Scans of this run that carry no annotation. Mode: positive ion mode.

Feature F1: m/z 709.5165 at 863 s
m/z (Th);I
495.266;999
663.457;928
439.204;758
383.141;615
551.324;594
607.390;446
552.336;365
664.458;333
327.079;314
709.514;280
184.074;247
496.273;230
328.084;176
251.045;150
440.208;148
665.469;108
687.471;97
185.078;96
186.078;93
609.407;79
497.286;72
608.397;65

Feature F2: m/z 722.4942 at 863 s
m/z (Th);I
685.436;999
686.439;286
663.453;139
495.268;95
664.458;68
551.330;65
439.204;62
327.079;47
383.141;46

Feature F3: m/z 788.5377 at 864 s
m/z (Th);I
124.088;999
184.075;408
125.085;160
786.606;80
123.094;64
185.078;57
125.000;41

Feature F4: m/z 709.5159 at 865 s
m/z (Th);I
663.458;999
495.267;911
551.329;718
664.453;494
439.206;430
709.519;413
607.387;361
496.271;250
552.336;245
383.140;204
327.077;195
608.399;162
184.074;158
440.215;145
553.334;127
185.077;96
665.454;88
384.148;87
705.825;66
687.485;64
664.405;51
706.489;51

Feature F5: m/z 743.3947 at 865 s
m/z (Th);I
685.439;999
686.443;387
687.445;149
83.062;130
184.075;116
743.392;105
125.001;43
688.447;43

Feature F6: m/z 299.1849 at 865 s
m/z (Th);I
299.184;999
80.950;181
253.191;72
106.086;56
82.943;54
184.887;48
167.145;44
158.968;28
215.099;22

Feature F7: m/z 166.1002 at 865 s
m/z (Th);I
124.088;999
166.103;702
148.095;273
125.082;245
125.112;212
151.013;184
107.060;179
147.070;159
149.071;143
156.174;135
93.941;126
126.094;122
148.194;45

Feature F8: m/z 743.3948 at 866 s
m/z (Th);I
685.437;999
686.444;387
83.061;119
184.074;112
687.440;99
743.400;98
80.949;55

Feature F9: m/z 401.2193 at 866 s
m/z (Th);I
352.686;999
353.179;750
354.177;674
360.191;417
353.676;333
390.705;301
80.946;193
354.666;189
389.708;189
209.046;180
248.072;177
163.117;169
132.099;156
250.267;156
377.033;156
248.004;152
270.958;152
373.093;152
392.210;152
219.012;148
147.052;140
187.096;140

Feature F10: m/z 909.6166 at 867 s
m/z (Th);I
247.168;999
124.088;798
685.435;347
248.169;138
686.436;121
125.091;98
245.101;93
246.245;87
744.421;49
865.306;45
165.117;42
794.507;41

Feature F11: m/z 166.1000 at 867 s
m/z (Th);I
166.100;999
124.088;287
148.088;141
125.082;123
124.110;121
125.110;115
147.095;99
123.076;90
150.099;90
108.047;73
138.101;73
109.104;64
115.968;60
80.950;57
123.093;57
122.080;46

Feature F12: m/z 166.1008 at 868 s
m/z (Th);I
166.101;999
124.086;990
148.089;418
107.063;400
83.060;307
125.078;283
149.068;232
94.022;218
126.095;209
149.093;186
131.052;181
120.965;177
125.103;153
86.096;144
91.115;135
148.058;51

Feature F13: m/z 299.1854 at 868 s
m/z (Th);I
299.184;999
184.888;125
252.855;91
213.021;85
98.984;73
80.949;71
82.945;71
158.094;71
217.168;71
84.087;69
90.978;67
115.964;67
158.968;65
176.974;61
175.118;53
176.082;51
247.136;49
146.016;40
253.146;38
140.152;32

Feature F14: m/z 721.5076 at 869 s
m/z (Th);I
685.438;999
686.439;158
495.270;85
361.277;79
542.488;79
663.463;51
364.261;50
184.074;50
585.521;50
664.455;41

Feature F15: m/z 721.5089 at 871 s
m/z (Th);I
685.439;999
542.495;570
361.277;324
585.528;304
184.073;254
543.499;188
686.442;175
279.264;158
364.269;157
666.494;137
667.492;121
584.522;117
81.070;111
362.273;98
327.077;93
120.966;83
551.347;81
495.246;72
203.186;71
583.510;71
226.952;67
135.005;67

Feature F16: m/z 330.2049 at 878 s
m/z (Th);I
207.124;999
124.087;380
165.114;331
230.142;174
330.204;121
166.100;89
208.130;74
289.178;45

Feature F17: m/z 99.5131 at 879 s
m/z (Th);I
97.010;999
88.005;941
98.008;276
89.003;179
79.000;160
79.997;96
83.996;56

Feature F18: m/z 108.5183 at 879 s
m/z (Th);I
88.004;999
97.010;730
83.997;291
98.015;272
99.000;223
76.945;185
77.936;178
106.015;159
89.001;155
96.015;155
76.004;144
78.998;140
93.044;132
95.953;132
97.951;95
97.095;79

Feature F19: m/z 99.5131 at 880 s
m/z (Th);I
97.010;999
88.005;816
98.008;221
79.000;185
89.003;139
83.999;51
79.997;44

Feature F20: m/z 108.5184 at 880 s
m/z (Th);I
97.011;999
88.007;342
98.016;312
107.012;141
96.011;124
80.001;119
91.934;102
106.015;91
92.948;80
89.001;77
80.940;50

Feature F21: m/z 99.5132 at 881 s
m/z (Th);I
97.011;999
88.005;633
98.007;172
79.000;159
89.002;104
83.999;85

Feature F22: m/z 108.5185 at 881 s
m/z (Th);I
98.015;999
97.010;899
106.014;230
75.948;201
79.000;165
88.008;152
77.998;140
87.003;133
77.945;62
77.002;55

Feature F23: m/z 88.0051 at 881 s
m/z (Th);I
88.004;999
85.024;626
74.998;399

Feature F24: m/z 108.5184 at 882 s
m/z (Th);I
87.005;999
98.013;481
96.010;394
97.010;326
82.997;128
94.014;109
88.009;87
85.029;84
77.998;74
99.015;70
79.001;63
106.015;59
91.900;49

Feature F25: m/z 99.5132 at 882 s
m/z (Th);I
97.010;999
88.005;536
79.000;199
89.004;166
98.007;85
83.997;48

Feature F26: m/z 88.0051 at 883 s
m/z (Th);I
77.999;999
77.963;621
82.996;540
86.006;473

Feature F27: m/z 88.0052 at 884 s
m/z (Th);I
77.999;999
86.007;980
88.001;230
79.001;221
82.997;205
82.939;112

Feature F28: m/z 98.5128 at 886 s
m/z (Th);I
87.005;999
96.010;660
97.010;240
77.999;205
88.025;192
96.034;142
88.007;131
82.998;103
76.018;62
77.001;54
87.105;54
86.007;53

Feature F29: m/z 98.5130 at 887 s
m/z (Th);I
87.005;999
96.011;414
78.000;154
97.010;125
88.005;94
96.037;87

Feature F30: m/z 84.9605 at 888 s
m/z (Th);I
84.961;999
79.884;167

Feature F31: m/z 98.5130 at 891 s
m/z (Th);I
87.005;999
96.010;804
97.011;174
88.006;96
82.999;54
96.037;41

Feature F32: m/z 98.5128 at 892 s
m/z (Th);I
96.011;999
87.005;887
77.999;364
97.012;191
86.007;114
88.023;105
88.008;87
90.948;63
87.032;44
78.998;42
89.002;41

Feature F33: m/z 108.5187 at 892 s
m/z (Th);I
87.004;999
96.011;538
77.999;212
105.019;80
86.008;70
97.000;57
98.014;57
106.036;52
99.015;44

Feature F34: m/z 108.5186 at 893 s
m/z (Th);I
87.005;999
96.010;504
77.999;279
98.015;168
106.036;167
97.029;99
105.014;76
95.012;67
95.985;48
82.997;45
86.007;43
99.013;43
105.040;43
81.937;41
97.000;41

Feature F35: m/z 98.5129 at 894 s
m/z (Th);I
87.005;999
96.009;489
96.032;117
78.000;106
97.011;50
81.963;43
89.942;40

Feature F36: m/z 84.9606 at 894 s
m/z (Th);I
84.961;999
84.082;93

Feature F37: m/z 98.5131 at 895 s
m/z (Th);I
87.006;999
96.009;409
77.997;89
88.004;69
82.996;46
88.024;44

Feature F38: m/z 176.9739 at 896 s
m/z (Th);I
176.975;999
135.927;358
162.977;295
158.971;271
135.948;239
84.961;207
78.921;175
157.967;171
113.961;151
102.950;147
150.968;143
170.967;139
100.992;135
139.982;135
136.922;127
99.983;119
172.985;111
99.949;107
116.975;103
118.945;103
131.114;103
149.012;96

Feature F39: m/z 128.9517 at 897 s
m/z (Th);I
128.951;999
90.948;105
127.086;98
88.952;96
118.970;87
84.081;64
77.942;59
111.969;53
115.943;39
100.023;36

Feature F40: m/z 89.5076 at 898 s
m/z (Th);I
87.004;999
77.999;146
81.937;128
78.046;66
86.009;40

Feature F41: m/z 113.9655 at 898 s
m/z (Th);I
113.965;999
90.949;355
100.945;93
98.009;62
111.970;53
89.005;40
87.005;37
88.952;37
90.002;24
107.012;21
79.995;20
110.014;18
75.011;16
88.005;15

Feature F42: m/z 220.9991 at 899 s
m/z (Th);I
159.971;999
141.960;950
135.944;378
160.962;284
177.978;263
179.003;243
185.986;233
144.960;186
114.959;179
113.966;176
131.975;158
136.955;151
84.961;146
90.947;146
189.127;143
178.974;138
153.959;133
164.087;128
175.981;128
196.918;128
117.939;118
102.969;112

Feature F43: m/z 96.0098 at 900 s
m/z (Th);I
87.005;999
78.000;284
86.008;237
96.011;184
94.059;128
88.959;81
81.995;73
77.942;57
78.999;57

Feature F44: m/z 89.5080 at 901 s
m/z (Th);I
87.005;999
78.000;212
86.008;162
82.997;58

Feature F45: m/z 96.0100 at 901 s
m/z (Th);I
87.006;999
82.999;361
77.998;334
96.009;270
81.937;116
89.941;82
94.066;75
77.009;68

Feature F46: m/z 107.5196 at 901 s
m/z (Th);I
87.005;999
96.010;392
88.935;216
78.000;199
81.938;180
105.935;161
90.948;148
86.006;89
99.950;86
78.997;70
85.982;50
100.943;48
106.009;43

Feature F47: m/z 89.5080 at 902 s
m/z (Th);I
87.005;999
78.000;326
81.940;87
79.018;53
79.000;41

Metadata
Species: Homo sapiens
Instrument: maXis 4G
Preparation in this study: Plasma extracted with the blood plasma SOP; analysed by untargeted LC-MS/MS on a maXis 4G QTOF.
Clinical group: healthy
Material: blood plasma
Data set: Nobel twin study blood plasma
